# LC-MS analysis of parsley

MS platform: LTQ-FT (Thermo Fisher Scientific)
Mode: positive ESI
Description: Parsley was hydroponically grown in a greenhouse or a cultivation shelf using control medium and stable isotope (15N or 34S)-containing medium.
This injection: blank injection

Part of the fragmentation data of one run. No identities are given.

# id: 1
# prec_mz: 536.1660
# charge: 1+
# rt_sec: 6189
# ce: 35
m/z  INTENSITY
518.901  96
518.244  7
517.367  22
502.939  65
477.396  10
476.451  6
475.302  18
447.216  6
421.369  5
281.029  100
//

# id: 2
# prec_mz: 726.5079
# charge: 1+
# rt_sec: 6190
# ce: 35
m/z  INTENSITY
708.773  89
707.768  47
695.414  100
694.790  29
690.920  45
651.708  32
647.657  59
638.764  32
625.472  45
596.512  30
//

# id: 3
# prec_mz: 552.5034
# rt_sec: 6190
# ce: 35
m/z  INTENSITY
535.384  49
534.443  100
520.624  24
506.368  44
496.344  40
495.238  30
494.290  48
492.468  39
478.302  46
422.302  39
//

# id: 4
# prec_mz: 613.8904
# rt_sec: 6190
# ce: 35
m/z  INTENSITY
595.523  100
553.452  81
539.267  52
525.326  51
513.377  40
481.287  39
425.233  57
423.282  44
351.260  43
251.090  35
//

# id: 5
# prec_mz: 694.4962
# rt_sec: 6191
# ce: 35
m/z  INTENSITY
677.705  5
676.250  25
663.405  100
649.206  6
645.481  7
636.406  9
634.391  10
633.528  10
604.355  6
562.509  5
//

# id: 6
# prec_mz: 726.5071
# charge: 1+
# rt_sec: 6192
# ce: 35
m/z  INTENSITY
709.466  23
695.246  100
690.807  23
683.570  23
682.767  23
680.345  29
668.076  28
666.496  23
651.877  49
638.546  24
//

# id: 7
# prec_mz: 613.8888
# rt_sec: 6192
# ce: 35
m/z  INTENSITY
596.252  89
595.254  87
555.356  54
553.559  96
539.462  80
525.371  58
481.290  100
425.243  51
423.410  66
381.149  67
//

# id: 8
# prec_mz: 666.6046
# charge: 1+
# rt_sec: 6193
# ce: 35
m/z  INTENSITY
649.531  100
607.383  97
579.291  49
551.372  44
535.449  42
451.204  45
417.358  40
409.307  39
379.332  39
311.365  72
//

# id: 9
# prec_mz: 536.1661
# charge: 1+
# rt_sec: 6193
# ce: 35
m/z  INTENSITY
519.809  100
518.456  14
503.815  67
479.407  10
477.300  15
476.452  6
449.275  5
299.332  11
282.104  52
281.142  58
//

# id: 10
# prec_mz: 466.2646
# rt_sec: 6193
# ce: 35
m/z  INTENSITY
449.201  21
448.308  100
447.296  19
408.240  49
406.180  31
405.444  19
392.345  30
378.331  28
377.357  15
362.425  14
//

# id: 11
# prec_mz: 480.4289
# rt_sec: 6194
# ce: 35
m/z  INTENSITY
463.231  29
462.321  100
449.466  15
448.797  26
423.283  16
420.336  35
379.305  19
378.098  34
336.338  15
310.304  21
//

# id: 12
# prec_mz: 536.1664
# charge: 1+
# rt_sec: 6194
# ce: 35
m/z  INTENSITY
519.743  100
518.616  13
504.016  44
503.297  7
479.458  9
477.453  14
463.397  5
449.176  6
282.071  51
281.127  59
//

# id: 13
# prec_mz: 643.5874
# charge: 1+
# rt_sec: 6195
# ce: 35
m/z  INTENSITY
625.467  100
599.498  31
597.472  23
585.368  39
583.494  33
555.528  50
513.409  15
495.177  15
441.446  16
439.274  16
//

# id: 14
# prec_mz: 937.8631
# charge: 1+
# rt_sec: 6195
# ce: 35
m/z  INTENSITY
920.508  11
919.563  23
892.636  13
839.041  23
713.723  10
449.276  19
435.011  14
433.302  12
417.251  100
359.431  12
//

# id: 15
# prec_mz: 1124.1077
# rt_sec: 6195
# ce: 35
m/z  INTENSITY
1105.728  100
1066.644  65
1063.739  28
851.512  33
790.948  26
746.917  45
717.135  39
631.457  34
601.228  27
489.215  32
//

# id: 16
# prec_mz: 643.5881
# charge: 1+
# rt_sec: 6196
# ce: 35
m/z  INTENSITY
626.428  22
625.458  100
599.131  15
585.411  71
583.484  44
581.516  16
569.422  24
555.520  43
543.698  16
511.329  17
//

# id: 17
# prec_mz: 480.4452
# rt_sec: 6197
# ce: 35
m/z  INTENSITY
463.168  55
462.246  100
449.066  50
434.353  19
431.301  22
423.390  30
422.244  45
420.313  61
392.467  27
222.076  19
//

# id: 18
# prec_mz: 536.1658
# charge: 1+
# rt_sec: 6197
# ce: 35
m/z  INTENSITY
519.872  100
518.602  17
504.062  42
503.261  10
479.384  8
477.421  13
476.708  5
365.297  5
282.097  48
281.073  46
//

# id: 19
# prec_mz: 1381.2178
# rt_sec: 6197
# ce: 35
m/z  INTENSITY
1361.061  54
1319.573  45
1112.436  73
1054.961  61
974.494  43
866.976  79
862.466  64
736.781  100
690.471  53
608.475  57
//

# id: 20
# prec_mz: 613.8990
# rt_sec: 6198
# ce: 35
m/z  INTENSITY
595.376  100
569.381  33
555.246  51
553.468  51
525.486  43
481.262  43
453.384  35
441.412  32
423.247  27
411.304  29
//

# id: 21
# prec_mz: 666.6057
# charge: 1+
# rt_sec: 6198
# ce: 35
m/z  INTENSITY
649.460  48
648.437  79
634.401  30
630.958  24
617.345  34
608.583  16
606.407  100
507.832  17
434.378  23
390.248  17
//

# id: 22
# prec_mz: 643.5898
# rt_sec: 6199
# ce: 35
m/z  INTENSITY
626.491  19
625.437  100
599.586  34
585.674  69
583.376  48
569.246  33
555.529  45
541.318  21
513.326  22
495.102  22
//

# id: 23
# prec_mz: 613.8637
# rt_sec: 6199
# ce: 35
m/z  INTENSITY
596.328  40
595.372  81
569.014  31
553.277  100
539.122  37
483.185  28
369.233  37
367.227  31
339.383  33
325.202  30
//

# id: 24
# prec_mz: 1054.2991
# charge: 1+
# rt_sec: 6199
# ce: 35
m/z  INTENSITY
1037.929  100
996.115  43
969.038  41
951.281  34
922.486  35
768.632  49
732.246  59
707.432  36
700.402  34
536.346  33
//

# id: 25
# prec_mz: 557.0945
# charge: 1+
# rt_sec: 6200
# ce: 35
m/z  INTENSITY
539.226  100
538.379  78
525.312  86
507.259  91
499.324  51
497.409  80
496.498  50
425.191  43
310.927  60
295.030  48
//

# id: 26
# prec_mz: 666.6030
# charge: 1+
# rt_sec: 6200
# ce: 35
m/z  INTENSITY
648.688  100
617.161  35
610.246  31
606.476  79
599.508  31
592.490  45
578.204  29
520.453  24
494.306  23
462.332  22
//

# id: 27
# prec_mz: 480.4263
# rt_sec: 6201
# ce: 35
m/z  INTENSITY
463.288  25
462.373  100
449.396  43
445.078  19
444.224  17
422.258  57
420.259  18
406.397  18
392.414  29
350.275  22
//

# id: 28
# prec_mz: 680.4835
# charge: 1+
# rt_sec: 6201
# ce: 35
m/z  INTENSITY
663.548  12
662.523  100
644.453  11
621.660  14
620.393  13
613.595  11
606.294  15
592.943  12
576.287  13
506.503  15
//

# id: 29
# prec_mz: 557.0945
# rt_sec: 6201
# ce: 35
m/z  INTENSITY
539.401  100
538.353  28
525.113  43
507.161  39
499.327  28
497.468  28
469.140  29
425.320  28
311.227  27
308.978  24
//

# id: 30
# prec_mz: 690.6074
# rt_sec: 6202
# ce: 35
m/z  INTENSITY
673.373  17
672.497  100
632.506  46
630.453  97
629.532  16
628.593  16
615.899  15
602.501  21
588.531  16
518.108  21
//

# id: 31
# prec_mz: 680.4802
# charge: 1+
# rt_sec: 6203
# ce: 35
m/z  INTENSITY
662.338  100
649.360  16
630.986  16
622.521  14
621.544  20
620.419  18
613.410  13
606.658  11
606.028  32
561.534  13
//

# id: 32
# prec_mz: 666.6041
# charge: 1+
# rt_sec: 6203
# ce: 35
m/z  INTENSITY
649.613  14
648.614  100
617.300  20
608.549  21
606.565  39
592.538  15
588.477  14
578.413  30
550.346  13
480.306  20
//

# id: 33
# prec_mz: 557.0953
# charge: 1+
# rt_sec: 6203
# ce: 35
m/z  INTENSITY
539.375  100
538.544  77
525.211  47
521.052  57
507.391  57
499.473  33
497.494  36
489.379  43
457.302  30
425.235  38
//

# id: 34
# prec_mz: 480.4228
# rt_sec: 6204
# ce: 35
m/z  INTENSITY
463.290  31
462.313  100
449.149  24
445.196  19
444.534  19
423.334  30
422.349  27
420.273  90
406.454  23
392.188  36
//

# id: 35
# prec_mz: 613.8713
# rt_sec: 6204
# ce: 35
m/z  INTENSITY
596.346  45
595.469  100
555.391  58
553.451  61
539.379  55
525.190  38
465.208  35
441.190  30
439.370  28
237.126  30
//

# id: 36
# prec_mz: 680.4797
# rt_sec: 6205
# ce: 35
m/z  INTENSITY
662.502  100
661.404  22
649.121  19
624.450  24
620.549  19
592.390  16
590.381  12
563.598  20
506.466  14
434.504  14
//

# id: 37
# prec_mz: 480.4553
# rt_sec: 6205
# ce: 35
m/z  INTENSITY
463.226  48
462.415  100
449.525  28
430.845  15
423.356  14
422.407  22
420.347  43
364.239  15
336.243  18
334.099  21
//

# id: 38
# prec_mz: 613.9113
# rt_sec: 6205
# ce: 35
m/z  INTENSITY
596.506  43
595.603  100
555.376  46
553.464  42
539.290  43
525.553  42
483.355  29
441.315  48
381.259  31
295.163  31
//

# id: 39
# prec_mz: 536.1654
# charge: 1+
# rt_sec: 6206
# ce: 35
m/z  INTENSITY
520.795  100
519.365  19
505.065  42
504.430  13
479.393  5
477.369  9
299.149  9
283.223  35
282.313  30
281.158  58
//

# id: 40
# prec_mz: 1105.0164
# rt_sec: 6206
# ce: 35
m/z  INTENSITY
1086.637  100
1072.216  43
1047.299  37
1044.927  68
929.813  36
846.900  42
819.519  63
758.665  35
730.685  34
409.744  39
//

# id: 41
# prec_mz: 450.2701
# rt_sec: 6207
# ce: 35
m/z  INTENSITY
433.485  13
432.219  100
431.301  11
415.238  11
404.247  11
392.348  28
390.321  33
362.025  16
185.146  11
169.069  13
//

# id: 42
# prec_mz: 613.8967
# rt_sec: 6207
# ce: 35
m/z  INTENSITY
596.319  25
595.411  100
555.324  36
553.334  62
539.305  29
525.284  56
497.409  26
441.076  27
351.120  32
327.280  25
//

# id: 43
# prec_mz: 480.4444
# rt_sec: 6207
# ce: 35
m/z  INTENSITY
463.137  57
462.278  100
449.213  44
430.967  19
423.219  37
422.340  36
420.434  36
406.242  25
393.327  22
293.117  16
//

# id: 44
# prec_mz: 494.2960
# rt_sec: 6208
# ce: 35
m/z  INTENSITY
476.392  100
457.865  16
436.313  35
434.450  53
432.397  20
420.246  15
406.433  20
322.264  25
298.279  18
270.306  46
//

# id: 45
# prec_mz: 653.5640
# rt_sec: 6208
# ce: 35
m/z  INTENSITY
635.482  100
593.388  83
579.249  55
565.329  31
535.454  25
521.362  54
437.453  31
407.278  51
391.291  29
383.256  54
//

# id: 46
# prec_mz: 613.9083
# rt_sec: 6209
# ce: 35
m/z  INTENSITY
595.606  100
555.410  32
553.433  70
539.226  43
525.232  45
481.352  32
453.247  34
441.230  36
423.270  33
351.326  32
//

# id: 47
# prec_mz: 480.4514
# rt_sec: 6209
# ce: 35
m/z  INTENSITY
463.259  41
462.418  100
423.398  22
422.351  33
421.251  22
420.459  51
419.799  19
406.309  24
392.360  16
322.336  16
//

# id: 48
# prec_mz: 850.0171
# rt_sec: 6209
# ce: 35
m/z  INTENSITY
832.330  60
831.508  80
791.508  35
789.540  100
701.660  25
691.602  43
661.494  36
620.914  27
619.771  28
455.284  24
//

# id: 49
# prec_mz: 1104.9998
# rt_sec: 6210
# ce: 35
m/z  INTENSITY
1086.826  100
1070.745  38
1046.876  50
898.620  39
846.932  41
769.741  42
746.581  42
659.937  73
620.278  42
583.314  55
//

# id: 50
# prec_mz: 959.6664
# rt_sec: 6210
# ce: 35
m/z  INTENSITY
949.639  20
941.830  100
925.442  42
897.601  65
871.699  41
832.246  35
759.636  37
671.225  34
601.351  22
583.406  18
//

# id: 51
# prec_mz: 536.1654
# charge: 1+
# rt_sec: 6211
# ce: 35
m/z  INTENSITY
518.859  100
517.382  13
502.945  59
477.437  4
475.286  10
461.375  3
415.083  4
340.949  3
298.862  6
281.069  93
//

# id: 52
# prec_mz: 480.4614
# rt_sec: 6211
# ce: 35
m/z  INTENSITY
463.239  35
462.297  100
449.178  50
444.410  17
423.371  18
422.320  63
420.325  56
419.237  25
393.384  25
392.380  17
//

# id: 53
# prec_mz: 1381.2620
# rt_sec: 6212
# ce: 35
m/z  INTENSITY
1335.266  22
1232.819  100
1132.691  18
1086.417  22
1054.125  32
1022.896  21
977.771  41
940.405  30
586.659  44
428.923  24
//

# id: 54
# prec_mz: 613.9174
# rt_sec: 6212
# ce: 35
m/z  INTENSITY
596.227  90
595.281  91
555.378  61
553.348  100
539.393  58
481.403  30
441.295  58
423.279  49
351.328  31
311.227  55
//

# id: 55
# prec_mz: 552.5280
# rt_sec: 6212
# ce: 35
m/z  INTENSITY
535.317  75
534.339  100
503.433  51
496.360  63
495.228  45
494.283  36
492.457  76
491.822  67
478.415  51
420.244  38
//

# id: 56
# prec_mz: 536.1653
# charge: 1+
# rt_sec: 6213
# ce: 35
m/z  INTENSITY
518.811  100
518.136  8
517.305  11
503.004  63
502.400  4
477.327  7
476.358  4
475.311  10
298.770  9
281.029  100
//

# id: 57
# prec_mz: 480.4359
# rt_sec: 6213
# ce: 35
m/z  INTENSITY
463.289  27
462.322  100
423.278  14
422.432  12
420.151  60
418.443  11
406.069  12
350.399  28
310.106  10
239.184  12
//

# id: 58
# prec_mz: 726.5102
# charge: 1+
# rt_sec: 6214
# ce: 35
m/z  INTENSITY
708.845  34
707.916  28
695.383  100
691.235  43
681.627  36
679.691  20
668.484  29
637.104  30
626.586  24
287.201  19
//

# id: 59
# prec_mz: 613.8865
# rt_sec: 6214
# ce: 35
m/z  INTENSITY
595.481  100
555.394  27
553.344  76
539.330  50
525.287  55
509.379  30
483.026  51
427.138  27
381.305  36
295.089  36
//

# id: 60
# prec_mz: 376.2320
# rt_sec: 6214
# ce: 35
m/z  INTENSITY
359.171  52
358.346  100
348.431  24
330.290  22
311.092  23
233.096  18
224.115  23
198.079  24
197.178  19
142.961  21
//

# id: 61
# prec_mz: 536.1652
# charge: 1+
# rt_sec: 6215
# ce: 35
m/z  INTENSITY
518.762  100
517.373  10
502.901  59
477.422  8
476.337  4
475.351  7
447.339  3
298.787  7
281.066  99
221.118  4
//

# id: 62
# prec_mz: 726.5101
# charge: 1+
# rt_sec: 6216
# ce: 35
m/z  INTENSITY
709.342  51
708.667  100
707.770  79
695.470  67
694.837  45
681.521  40
676.704  41
647.489  52
639.384  43
638.505  55
//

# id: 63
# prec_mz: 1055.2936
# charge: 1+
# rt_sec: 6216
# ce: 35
m/z  INTENSITY
1037.680  100
1023.524  41
997.695  58
995.858  93
995.183  51
925.195  34
865.970  35
750.584  39
659.410  51
645.605  35
//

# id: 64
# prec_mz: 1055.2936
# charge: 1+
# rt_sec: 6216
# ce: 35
m/z  INTENSITY
1036.742  100
1008.908  35
976.377  43
975.567  35
884.681  38
832.522  41
812.030  42
718.551  61
545.116  35
494.207  52
//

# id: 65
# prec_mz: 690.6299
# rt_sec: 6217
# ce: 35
m/z  INTENSITY
673.485  47
672.608  100
632.652  30
631.620  27
630.543  68
629.924  34
628.567  31
616.671  28
602.522  41
560.238  29
//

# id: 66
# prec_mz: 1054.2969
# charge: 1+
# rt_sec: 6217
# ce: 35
m/z  INTENSITY
1037.891  100
1009.608  43
995.596  54
987.010  58
981.523  46
967.665  69
867.521  66
775.505  62
769.599  41
707.568  68
//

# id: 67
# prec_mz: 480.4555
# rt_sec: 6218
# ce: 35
m/z  INTENSITY
463.298  28
462.354  100
449.249  12
445.102  15
444.451  9
422.442  17
420.368  38
418.308  12
392.311  12
391.351  11
//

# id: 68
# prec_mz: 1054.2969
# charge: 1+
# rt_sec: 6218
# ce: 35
m/z  INTENSITY
1035.915  98
993.852  62
992.006  57
938.911  77
923.515  58
889.701  58
847.615  50
823.451  55
736.427  60
656.963  100
//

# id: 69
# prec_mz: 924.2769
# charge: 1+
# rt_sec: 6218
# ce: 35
m/z  INTENSITY
906.713  100
905.982  50
896.632  43
879.745  34
874.946  56
866.340  96
797.342  35
747.266  50
696.806  37
637.619  35
//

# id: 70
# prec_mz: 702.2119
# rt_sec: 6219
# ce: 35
m/z  INTENSITY
684.465  55
683.548  100
657.579  29
644.617  23
643.585  81
642.709  21
641.609  79
639.474  31
614.633  26
613.418  34
//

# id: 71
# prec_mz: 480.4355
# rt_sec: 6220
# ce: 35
m/z  INTENSITY
463.395  43
462.341  100
449.281  19
444.102  23
422.351  28
420.385  47
391.738  24
350.248  26
308.202  22
255.167  21
//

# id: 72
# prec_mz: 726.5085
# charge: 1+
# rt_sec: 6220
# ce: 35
m/z  INTENSITY
709.238  62
708.487  64
707.598  69
695.414  100
681.465  69
668.290  40
666.674  42
638.192  41
596.349  36
594.428  39
//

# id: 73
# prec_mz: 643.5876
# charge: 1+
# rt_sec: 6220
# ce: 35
m/z  INTENSITY
625.435  100
599.390  21
585.578  79
583.461  38
581.645  15
569.314  19
555.300  35
543.427  15
513.211  15
455.283  22
//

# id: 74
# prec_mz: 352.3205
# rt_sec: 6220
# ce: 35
m/z  INTENSITY
335.334  100
334.282  58
317.362  14
306.222  4
292.977  7
292.134  4
275.971  6
268.090  4
264.137  7
250.187  3
//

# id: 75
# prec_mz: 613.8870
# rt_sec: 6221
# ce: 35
m/z  INTENSITY
596.305  48
595.271  100
555.542  38
553.272  77
525.410  42
483.230  29
481.310  49
425.271  25
367.219  33
325.164  24
//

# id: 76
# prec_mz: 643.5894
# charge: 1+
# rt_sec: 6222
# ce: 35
m/z  INTENSITY
625.460  100
599.571  41
585.667  81
583.452  35
582.829  18
581.770  16
555.613  68
513.228  24
451.443  17
381.305  16
//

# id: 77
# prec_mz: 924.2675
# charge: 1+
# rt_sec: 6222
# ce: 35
m/z  INTENSITY
906.344  98
905.468  70
892.212  49
887.740  32
862.827  51
764.296  100
625.166  44
611.523  62
476.528  46
447.386  40
//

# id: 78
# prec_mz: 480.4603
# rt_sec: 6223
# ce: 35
m/z  INTENSITY
463.363  30
462.406  100
444.709  18
434.513  21
422.305  19
420.266  51
406.272  24
381.316  14
352.213  14
168.969  15
//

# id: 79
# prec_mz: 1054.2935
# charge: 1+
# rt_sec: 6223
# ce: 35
m/z  INTENSITY
1035.656  100
1018.904  25
993.823  38
991.913  54
954.827  23
951.579  23
891.753  22
867.696  36
697.674  28
491.380  30
//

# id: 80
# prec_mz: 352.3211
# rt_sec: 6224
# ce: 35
m/z  INTENSITY
335.287  100
334.321  53
276.321  3
264.188  3
251.138  2
235.820  2
235.086  2
224.092  2
190.163  2
136.938  2
//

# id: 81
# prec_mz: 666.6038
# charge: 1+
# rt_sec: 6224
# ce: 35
m/z  INTENSITY
649.637  58
648.512  100
631.546  27
617.342  35
606.617  83
592.411  32
492.548  40
394.204  32
311.257  83
283.169  27
//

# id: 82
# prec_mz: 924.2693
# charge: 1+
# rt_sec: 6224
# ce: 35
m/z  INTENSITY
906.672  100
866.690  63
863.287  98
793.781  45
739.026  40
721.415  34
635.497  86
629.551  35
539.331  41
493.162  52
//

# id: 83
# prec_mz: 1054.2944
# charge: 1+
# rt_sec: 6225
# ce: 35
m/z  INTENSITY
1037.733  54
995.397  100
981.368  31
977.095  43
967.676  40
871.739  28
832.927  28
754.284  41
631.702  32
501.441  27
//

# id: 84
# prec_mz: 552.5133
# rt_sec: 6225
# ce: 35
m/z  INTENSITY
535.249  59
534.369  100
521.444  22
507.308  30
506.400  21
503.249  29
495.886  48
492.469  24
478.227  50
450.184  20
//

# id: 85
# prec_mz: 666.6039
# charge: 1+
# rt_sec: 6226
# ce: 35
m/z  INTENSITY
649.423  35
648.423  100
647.764  23
630.502  22
617.515  23
606.640  75
536.758  21
478.419  24
392.168  26
311.318  60
//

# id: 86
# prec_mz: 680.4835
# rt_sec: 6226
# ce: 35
m/z  INTENSITY
662.480  100
661.494  15
644.995  11
631.617  12
620.167  43
613.432  14
606.635  11
605.959  14
548.652  12
534.395  12
//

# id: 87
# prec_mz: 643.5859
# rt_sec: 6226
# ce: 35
m/z  INTENSITY
625.475  100
599.654  58
585.588  75
583.465  29
581.507  33
555.382  85
513.145  31
511.311  30
455.303  24
425.378  29
//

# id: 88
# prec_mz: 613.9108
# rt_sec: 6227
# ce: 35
m/z  INTENSITY
595.398  100
569.481  35
555.332  61
553.693  40
552.920  48
539.323  52
483.233  36
481.386  37
439.356  37
323.223  35
//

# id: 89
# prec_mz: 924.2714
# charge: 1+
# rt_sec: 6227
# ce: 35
m/z  INTENSITY
906.570  80
905.017  62
880.422  100
866.600  35
836.861  37
791.567  34
748.483  36
733.610  35
605.437  58
573.482  49
//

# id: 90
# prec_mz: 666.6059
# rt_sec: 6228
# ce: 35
m/z  INTENSITY
649.494  21
648.476  100
634.807  25
607.364  16
606.404  36
603.561  18
599.218  15
592.613  28
578.415  19
489.312  18
//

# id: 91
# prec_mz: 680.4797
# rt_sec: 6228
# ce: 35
m/z  INTENSITY
663.618  37
662.645  100
661.615  73
644.968  37
631.533  34
622.594  41
620.379  81
613.408  48
564.648  32
548.638  30
//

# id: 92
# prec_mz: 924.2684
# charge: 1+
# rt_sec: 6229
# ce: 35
m/z  INTENSITY
909.972  40
907.640  70
881.854  94
864.230  43
760.559  38
751.901  34
737.733  63
710.447  100
595.178  35
532.513  43
//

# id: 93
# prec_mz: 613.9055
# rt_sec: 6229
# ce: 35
m/z  INTENSITY
596.418  48
595.456  86
569.048  35
555.403  72
554.535  36
553.405  100
539.391  66
465.373  40
423.508  46
353.297  38
//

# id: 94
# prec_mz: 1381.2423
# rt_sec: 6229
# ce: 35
m/z  INTENSITY
1358.417  61
1251.031  91
1232.441  97
1122.460  72
1080.546  100
993.378  72
887.458  69
826.261  55
770.931  91
534.465  69
//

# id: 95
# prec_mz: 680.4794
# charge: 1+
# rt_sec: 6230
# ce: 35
m/z  INTENSITY
662.289  100
631.392  9
623.519  9
620.622  13
606.282  17
564.326  10
548.074  23
518.107  12
492.486  11
420.385  9
//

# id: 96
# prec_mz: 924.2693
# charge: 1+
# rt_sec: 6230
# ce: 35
m/z  INTENSITY
907.667  76
881.848  94
878.939  41
867.606  100
823.966  57
811.870  52
797.928  46
687.873  62
684.152  50
519.474  50
//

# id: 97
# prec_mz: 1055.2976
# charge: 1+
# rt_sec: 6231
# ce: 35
m/z  INTENSITY
1036.799  100
996.464  73
880.380  36
838.023  29
806.489  43
708.323  39
700.509  38
515.282  45
445.396  37
375.452  45
//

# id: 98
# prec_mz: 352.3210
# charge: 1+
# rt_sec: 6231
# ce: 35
m/z  INTENSITY
336.297  72
335.167  100
307.267  20
295.202  49
291.225  17
265.190  45
253.001  16
251.244  19
249.141  7
209.112  20
//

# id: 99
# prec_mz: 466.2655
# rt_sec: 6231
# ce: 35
m/z  INTENSITY
449.308  25
448.450  87
447.790  100
430.343  20
420.348  41
408.373  55
407.396  28
406.458  38
392.338  31
337.300  22
//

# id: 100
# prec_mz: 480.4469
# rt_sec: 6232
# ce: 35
m/z  INTENSITY
463.198  74
462.357  100
448.975  31
445.352  40
436.062  27
431.281  33
422.227  87
420.362  74
392.393  50
334.318  28
//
